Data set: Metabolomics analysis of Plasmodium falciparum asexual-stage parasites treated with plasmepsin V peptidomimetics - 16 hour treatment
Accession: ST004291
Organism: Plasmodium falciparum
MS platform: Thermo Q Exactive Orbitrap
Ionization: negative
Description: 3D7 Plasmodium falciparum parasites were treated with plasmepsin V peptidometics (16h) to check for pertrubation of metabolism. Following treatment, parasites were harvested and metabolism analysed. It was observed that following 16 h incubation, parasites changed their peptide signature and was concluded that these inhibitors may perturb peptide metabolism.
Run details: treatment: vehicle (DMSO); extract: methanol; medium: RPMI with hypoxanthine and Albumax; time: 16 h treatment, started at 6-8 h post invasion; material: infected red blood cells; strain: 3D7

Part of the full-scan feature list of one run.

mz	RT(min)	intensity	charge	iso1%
872.599	3.83	2.8e5	-	-
745.560	3.83	2.4e5	-	-
568.265	3.83	7.6e4	-	-
740.326	3.85	3.2e5	-	-
255.189	3.85	3.0e5	-	-
544.341	3.85	2.6e5	-	-
664.345	3.85	2.1e5	-	-
952.555	3.85	1.1e5	-	-
648.623	3.85	9.6e4	-	-
339.327	3.85	9.0e4	-	-
102.990	3.85	6.9e4	-	-
299.259	3.86	3.0e5	-	-
871.590	3.86	2.6e5	-	-
726.544	3.86	2.2e5	-	-
644.319	3.86	2.0e5	-	-
91.177	3.88	2.5e5	-	-
277.144	3.88	1.2e5	-	-
258.241	3.88	9.4e4	-	-
91.288	3.88	9.1e4	-	-
169.098	3.88	8.8e4	-	-
311.099	3.88	8.8e4	-	-
309.171	3.89	3.1e5	-	-
200.174	3.89	2.8e5	-	-
724.514	3.89	2.8e5	-	-
277.182	3.89	2.7e5	-	-
608.320	3.89	2.3e5	-	-
903.543	3.89	2.2e5	-	-
239.201	3.89	1.7e5	-	-
144.970	3.89	8.7e4	-	-
91.064	3.89	6.4e4	-	-
712.494	3.91	2.8e5	-	-
848.515	3.91	2.5e5	-	-
241.574	3.91	2.0e5	-	-
926.538	3.93	3.5e5	1	60
777.567	3.93	3.5e5	-	-
866.559	3.93	3.1e5	-	-
822.495	3.93	2.4e5	-	-
213.186	3.93	2.4e5	-	-
271.228	3.93	1.9e5	-	-
310.664	3.93	1.0e5	-	-
157.051	3.93	5.8e4	-	-
225.185	3.94	3.0e5	-	-
532.304	3.94	2.6e5	-	-
220.147	3.94	2.2e5	-	-
688.494	3.94	1.9e5	-	-
313.078	3.94	1.8e5	-	-
728.561	3.94	1.6e5	-	-
299.201	3.94	1.5e5	-	-
195.139	3.94	1.5e5	-	-
269.212	3.94	1.5e5	-	-
878.541	3.94	1.5e5	-	-
753.563	3.96	1.9e5	-	-
94.068	3.96	7.2e4	-	-
211.170	3.97	1.9e5	-	-
90.953	3.97	1.8e5	-	-
954.569	3.97	1.4e5	-	-
221.082	3.99	3.4e5	-	-
816.542	3.99	2.6e5	-	-
234.064	3.99	1.9e5	-	-
211.134	3.99	1.9e5	-	-
101.061	3.99	1.8e5	-	-
295.227	3.99	1.8e5	-	-
241.145	3.99	1.4e5	-	-
873.603	3.99	8.7e4	-	-
924.523	4.00	2.3e5	-	-
850.613	4.00	1.9e5	-	-
798.490	4.00	1.7e5	-	-
824.505	4.00	1.6e5	-	-
550.316	4.00	6.6e4	-	-
223.110	4.02	2.7e5	-	-
701.528	4.02	1.6e5	-	-
281.140	4.02	1.5e5	-	-
841.546	4.02	1.3e5	-	-
233.103	4.02	1.3e5	-	-
544.267	4.03	1.9e5	-	-
592.365	4.03	1.3e5	-	-
834.588	4.03	1.1e5	-	-
140.984	4.03	6.4e4	-	-
169.087	4.05	3.1e5	-	-
116.934	4.05	1.9e5	-	-
916.494	4.05	1.2e5	-	-
197.155	4.05	1.1e5	-	-
187.134	4.05	1.1e5	-	-
314.900	4.06	2.2e5	-	-
522.284	4.06	2.0e5	-	-
867.561	4.06	1.5e5	-	-
1010.517	4.06	1.5e5	-	-
872.668	4.06	1.2e5	-	-
546.281	4.06	7.6e4	-	-
345.146	4.06	5.9e4	-	-
875.684	4.08	3.4e5	1	40
524.300	4.08	2.8e5	-	-
800.506	4.08	2.7e5	1	37
90.953	4.08	1.5e5	-	-
845.645	4.08	1.4e5	-	-
578.347	4.08	1.3e5	-	-
495.293	4.08	5.8e4	-	-
930.570	4.09	2.0e5	-	-
254.103	4.09	1.9e5	-	-
952.555	4.09	1.3e5	-	-
